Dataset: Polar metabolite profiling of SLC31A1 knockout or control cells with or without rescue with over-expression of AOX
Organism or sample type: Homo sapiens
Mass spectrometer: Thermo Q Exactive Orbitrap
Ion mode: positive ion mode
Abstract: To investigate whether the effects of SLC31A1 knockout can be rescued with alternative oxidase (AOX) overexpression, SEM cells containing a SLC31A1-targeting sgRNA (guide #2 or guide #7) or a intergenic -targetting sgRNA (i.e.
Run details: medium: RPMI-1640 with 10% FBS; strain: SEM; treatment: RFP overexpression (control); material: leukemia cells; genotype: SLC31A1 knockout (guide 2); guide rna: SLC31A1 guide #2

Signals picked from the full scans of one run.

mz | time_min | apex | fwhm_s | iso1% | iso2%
686.324 | 17.91 | 1.4e5 | 9 | - | -
70.754 | 17.91 | 1.4e5 | 13 | - | -
248.931 | 17.91 | 1.4e5 | 22 | - | -
420.318 | 17.91 | 1.3e5 | 24 | - | -
792.289 | 17.91 | 1.3e5 | 10 | - | -
91.420 | 17.91 | 9.3e4 | 13 | - | -
86.974 | 17.91 | 7.5e4 | 9 | - | -
356.912 | 17.93 | 3.6e5 | 23 | - | -
466.841 | 17.93 | 3.4e5 | 18 | - | -
970.741 | 17.93 | 3.4e5 | 10 | - | -
823.290 | 17.93 | 2.7e5 | 22 | - | -
561.826 | 17.93 | 2.7e5 | 25 | - | -
583.809 | 17.93 | 2.5e5 | 20 | - | -
980.262 | 17.93 | 2.2e5 | 19 | - | -
466.886 | 17.93 | 2.0e5 | 18 | - | -
484.895 | 17.93 | 1.9e5 | 25 | - | -
888.734 | 17.93 | 1.8e5 | 19 | - | -
408.868 | 17.93 | 1.7e5 | 18 | - | -
77.642 | 17.93 | 1.5e5 | 10 | - | -
666.319 | 17.93 | 1.4e5 | 16 | - | -
802.812 | 17.93 | 1.4e5 | 13 | - | -
72.757 | 17.93 | 1.3e5 | 23 | - | -
789.815 | 17.93 | 1.3e5 | 16 | - | -
941.714 | 17.93 | 1.2e5 | 29 | - | -
601.846 | 17.95 | 3.3e5 | 15 | - | -
659.775 | 17.95 | 3.0e5 | 18 | 52 | -
711.751 | 17.95 | 2.9e5 | 20 | - | -
168.938 | 17.95 | 2.7e5 | 28 | - | -
234.823 | 17.95 | 2.4e5 | 20 | - | -
398.839 | 17.95 | 2.2e5 | 9 | - | -
72.758 | 17.95 | 2.2e5 | 22 | - | -
718.828 | 17.95 | 2.2e5 | 23 | - | -
519.838 | 17.95 | 2.0e5 | 19 | - | -
697.315 | 17.95 | 2.0e5 | 16 | - | -
168.940 | 17.95 | 1.9e5 | 23 | - | -
889.740 | 17.95 | 1.9e5 | 23 | - | -
186.944 | 17.95 | 1.7e5 | 21 | - | -
210.943 | 17.95 | 1.3e5 | 21 | - | -
73.196 | 17.95 | 1.0e5 | 15 | - | -
85.219 | 17.95 | 9.9e4 | 25 | - | -
593.831 | 17.98 | 3.7e5 | 22 | - | -
170.950 | 17.98 | 3.4e5 | 32 | - | -
123.055 | 17.98 | 3.2e5 | 18 | - | -
907.773 | 17.98 | 2.9e5 | 20 | - | -
426.867 | 17.98 | 2.7e5 | 25 | - | -
593.805 | 17.98 | 2.7e5 | 23 | - | -
625.799 | 17.98 | 2.6e5 | 10 | - | -
972.715 | 17.98 | 2.2e5 | 16 | - | -
865.278 | 17.98 | 2.1e5 | 20 | - | -
793.761 | 17.98 | 2.0e5 | 19 | - | -
70.315 | 17.98 | 1.8e5 | 13 | - | -
638.792 | 17.98 | 1.4e5 | 7 | - | -
340.714 | 17.98 | 1.3e5 | 10 | - | -
168.888 | 17.98 | 1.1e5 | 26 | - | -
98.309 | 17.98 | 1.1e5 | 23 | - | -
801.809 | 18.00 | 3.5e5 | 25 | - | -
297.921 | 18.00 | 3.5e5 | 22 | - | -
128.968 | 18.00 | 3.0e5 | 9 | - | -
813.770 | 18.00 | 2.7e5 | 21 | - | -
815.741 | 18.00 | 2.4e5 | 18 | - | -
249.965 | 18.00 | 2.3e5 | 23 | - | -
298.921 | 18.00 | 2.2e5 | 28 | - | -
104.992 | 18.00 | 2.0e5 | 25 | - | -
413.265 | 18.00 | 1.9e5 | 23 | - | -
79.647 | 18.00 | 1.8e5 | 12 | - | -
731.749 | 18.00 | 1.7e5 | 20 | - | -
82.089 | 18.00 | 1.6e5 | 9 | - | -
696.843 | 18.00 | 1.4e5 | 20 | - | -
122.097 | 18.00 | 1.4e5 | 10 | - | -
831.808 | 18.00 | 1.4e5 | 13 | - | -
554.811 | 18.03 | 3.3e5 | 22 | - | -
594.803 | 18.03 | 3.2e5 | 23 | - | -
275.030 | 18.03 | 1.7e5 | 29 | - | -
317.915 | 18.03 | 1.5e5 | 12 | - | -
188.092 | 18.03 | 1.2e5 | 30 | - | -
398.871 | 18.03 | 1.2e5 | 7 | - | -
700.763 | 18.03 | 1.1e5 | 10 | - | -
172.133 | 18.03 | 9.9e4 | 121 | - | -
854.287 | 18.05 | 2.8e5 | 19 | 69 | -
234.933 | 18.05 | 2.7e5 | 26 | - | -
381.903 | 18.05 | 2.7e5 | 23 | - | -
462.877 | 18.05 | 2.1e5 | 28 | - | -
128.933 | 18.05 | 1.5e5 | 26 | - | -
378.878 | 18.05 | 1.4e5 | 37 | - | -
171.138 | 18.05 | 1.0e5 | 119 | - | -
616.810 | 18.08 | 1.2e5 | 9 | - | -
273.167 | 18.08 | 7.7e4 | 18 | - | -
253.931 | 18.10 | 1.2e5 | 16 | - | -
342.895 | 18.10 | 9.9e4 | 9 | - | -
292.908 | 18.13 | 1.2e5 | 12 | - | -
172.153 | 18.13 | 1.1e5 | 114 | - | -
75.055 | 18.13 | 7.8e4 | 9 | - | -
180.964 | 18.15 | 3.0e5 | 44 | - | -
286.928 | 18.15 | 1.6e5 | 37 | - | -
128.943 | 18.15 | 1.6e5 | 12 | - | -
72.081 | 18.15 | 1.0e5 | 15 | - | -
122.096 | 18.17 | 9.5e4 | 16 | - | -
113.107 | 18.17 | 8.7e4 | 30 | - | -
84.963 | 18.20 | 2.0e5 | 7 | - | -
484.895 | 18.20 | 1.6e5 | 10 | - | -
139.123 | 18.20 | 1.5e5 | 28 | - | -
158.165 | 18.20 | 6.8e4 | 12 | - | -
84.911 | 18.20 | 3.8e4 | 12 | - | -
140.972 | 18.22 | 2.7e5 | 53 | - | -
830.776 | 18.22 | 9.4e4 | 6 | - | -
903.765 | 18.22 | 8.8e4 | 9 | - | -
130.050 | 18.22 | 8.0e4 | 113 | - | -
164.930 | 18.22 | 5.8e4 | 12 | - | -
217.107 | 18.22 | 3.9e4 | 108 | - | -
608.802 | 18.25 | 2.2e5 | 12 | - | -
652.764 | 18.25 | 1.8e5 | 12 | - | -
922.747 | 18.25 | 1.5e5 | 10 | - | -
146.931 | 18.25 | 1.2e5 | 7 | - | -
798.743 | 18.25 | 1.2e5 | 9 | - | -
820.728 | 18.25 | 7.7e4 | 12 | - | -
88.112 | 18.25 | 7.6e4 | 113 | - | -
89.107 | 18.25 | 6.8e4 | 21 | - | -
842.704 | 18.25 | 5.4e4 | 9 | - | -
670.800 | 18.27 | 2.8e5 | 12 | - | -
546.804 | 18.27 | 2.3e5 | 13 | - | -
630.780 | 18.27 | 2.2e5 | 12 | - | -
608.776 | 18.27 | 2.1e5 | 15 | - | -
674.740 | 18.27 | 1.9e5 | 10 | - | -
714.762 | 18.27 | 1.8e5 | 12 | - | -
433.330 | 18.27 | 8.9e4 | 113 | - | -
776.760 | 18.27 | 8.7e4 | 7 | - | -
332.894 | 18.27 | 6.8e4 | 12 | - | -
948.674 | 18.27 | 5.2e4 | 23 | - | -
452.321 | 18.27 | 4.8e4 | 60 | - | -
970.659 | 18.27 | 4.6e4 | 26 | - | -
160.060 | 18.27 | 4.4e4 | 105 | - | -
120.066 | 18.27 | 4.3e4 | 107 | - | -
420.853 | 18.27 | 4.3e4 | 14 | - | -
524.820 | 18.30 | 3.2e5 | 12 | - | -
396.872 | 18.30 | 3.2e5 | 18 | - | -
586.819 | 18.30 | 2.9e5 | 12 | - | -
648.818 | 18.30 | 2.7e5 | 13 | - | -
692.779 | 18.30 | 2.2e5 | 10 | - | -
732.799 | 18.30 | 2.0e5 | 12 | - | -
838.758 | 18.30 | 1.4e5 | 9 | - | -
816.781 | 18.30 | 1.4e5 | 9 | - | -
436.840 | 18.30 | 1.3e5 | 13 | - | -
754.777 | 18.30 | 1.3e5 | 12 | - | -
626.835 | 18.30 | 1.2e5 | 10 | - | -
900.763 | 18.30 | 1.1e5 | 10 | - | -
736.746 | 18.30 | 1.0e5 | 16 | - | -
144.919 | 18.30 | 8.5e4 | 11 | - | -
916.737 | 18.30 | 7.3e4 | 11 | - | -
374.865 | 18.30 | 5.2e4 | 8 | - | -
130.159 | 18.30 | 5.1e4 | 99 | - | -
149.060 | 18.30 | 4.0e4 | 108 | - | -
518.786 | 18.32 | 3.0e5 | 14 | - | -
129.139 | 18.32 | 2.9e5 | 111 | - | -
564.836 | 18.32 | 2.6e5 | 13 | - | -
330.876 | 18.32 | 2.6e5 | 15 | - | -
144.921 | 18.32 | 2.5e5 | 9 | - | -
710.816 | 18.32 | 1.3e5 | 9 | - | -
624.746 | 18.32 | 1.1e5 | 12 | - | -
144.975 | 18.32 | 8.7e4 | 20 | - | -
938.720 | 18.32 | 7.4e4 | 11 | - | -
147.169 | 18.32 | 7.0e4 | 71 | - | -
642.808 | 18.32 | 6.7e4 | 18 | - | -
226.910 | 18.32 | 6.3e4 | 15 | - | -
836.697 | 18.32 | 6.1e4 | 18 | - | -
458.874 | 18.32 | 5.7e4 | 9 | - | -
144.917 | 18.32 | 5.7e4 | 11 | - | -
186.924 | 18.32 | 5.1e4 | 12 | - | -
186.918 | 18.35 | 3.3e5 | 21 | - | -
144.933 | 18.35 | 2.6e5 | 23 | - | -
584.756 | 18.35 | 2.5e5 | 14 | - | -
144.932 | 18.35 | 2.3e5 | 17 | - | -
686.770 | 18.35 | 1.6e5 | 15 | - | -
664.792 | 18.35 | 1.5e5 | 12 | - | -
624.772 | 18.35 | 1.4e5 | 11 | - | -
144.935 | 18.35 | 1.4e5 | 11 | - | -
646.755 | 18.35 | 1.3e5 | 14 | - | -
562.774 | 18.35 | 1.3e5 | 14 | - | -
144.973 | 18.35 | 1.0e5 | 9 | - | -
352.845 | 18.35 | 9.9e4 | 18 | - | -
748.768 | 18.35 | 9.5e4 | 12 | - | -
708.753 | 18.35 | 9.4e4 | 11 | - | -
770.751 | 18.35 | 9.4e4 | 9 | - | -
690.716 | 18.35 | 8.6e4 | 12 | - | -
290.910 | 18.35 | 8.5e4 | 24 | - | -
730.738 | 18.35 | 8.3e4 | 14 | - | -
854.732 | 18.35 | 8.0e4 | 12 | - | -
832.755 | 18.35 | 7.9e4 | 11 | - | -
203.223 | 18.35 | 7.0e4 | 110 | - | -
314.890 | 18.35 | 6.3e4 | 14 | - | -
208.060 | 18.35 | 4.1e4 | 102 | - | -
482.855 | 18.35 | 3.8e4 | 11 | - | -
250.988 | 18.35 | 3.6e4 | 21 | - | -
139.050 | 18.35 | 3.4e4 | 11 | - | -
496.830 | 18.37 | 2.7e5 | 21 | - | -
414.819 | 18.37 | 1.4e5 | 18 | - | -
668.738 | 18.37 | 1.1e5 | 11 | - | -
346.849 | 18.37 | 8.4e4 | 20 | - | -
814.718 | 18.37 | 7.1e4 | 14 | - | -
830.694 | 18.37 | 5.5e4 | 17 | - | -
520.784 | 18.37 | 5.4e4 | 9 | - | -
